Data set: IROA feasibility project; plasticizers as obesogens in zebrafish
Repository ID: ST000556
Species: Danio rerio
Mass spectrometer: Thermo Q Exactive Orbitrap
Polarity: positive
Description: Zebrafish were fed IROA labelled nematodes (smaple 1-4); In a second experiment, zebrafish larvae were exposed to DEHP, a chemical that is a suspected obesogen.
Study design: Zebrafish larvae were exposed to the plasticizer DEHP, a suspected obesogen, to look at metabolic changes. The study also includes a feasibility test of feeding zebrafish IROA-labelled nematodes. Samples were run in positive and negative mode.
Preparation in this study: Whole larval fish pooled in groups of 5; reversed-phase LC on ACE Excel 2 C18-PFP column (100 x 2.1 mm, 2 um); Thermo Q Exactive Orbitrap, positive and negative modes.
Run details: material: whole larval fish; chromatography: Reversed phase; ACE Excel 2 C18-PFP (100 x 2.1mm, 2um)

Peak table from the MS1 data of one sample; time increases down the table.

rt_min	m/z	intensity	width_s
14.70	487.357	5.0e4	7
14.71	84.058	4.4e4	3
14.71	212.052	3.8e4	3
14.72	81.521	7.9e4	6
14.72	465.378	4.5e4	6
14.72	335.124	2.7e5	3
14.73	91.054	9.4e4	3
14.73	190.050	6.8e4	3
14.73	324.217	6.6e4	3
14.73	283.262	5.1e4	3
14.73	310.200	4.6e4	3
14.73	90.507	3.6e4	4
14.74	275.258	1.8e5	3
14.74	297.240	1.3e5	3
14.75	85.076	5.3e4	1
14.76	380.335	1.9e5	3
14.76	228.268	9.2e4	5
14.76	84.058	4.6e4	3
14.76	363.308	7.6e4	3
14.76	385.290	7.0e4	3
14.78	84.058	4.3e4	1
14.78	443.335	1.2e5	7
14.78	421.353	7.5e4	6
14.79	850.251	4.6e4	30
14.79	213.185	4.4e4	4
14.81	228.232	1.8e5	3
14.81	81.521	6.5e4	3
14.81	84.058	4.4e4	2
14.82	494.173	5.4e4	3
14.83	190.071	2.7e5	3
14.83	167.055	2.6e5	3
14.83	297.081	2.2e5	3
14.83	149.045	1.8e5	3
14.83	224.062	5.2e4	3
14.83	488.109	4.1e4	3
14.83	303.253	6.8e4	3
14.84	336.309	2.5e5	3
14.84	319.284	1.6e5	3
14.84	341.265	1.2e5	3
14.84	392.287	4.4e4	260
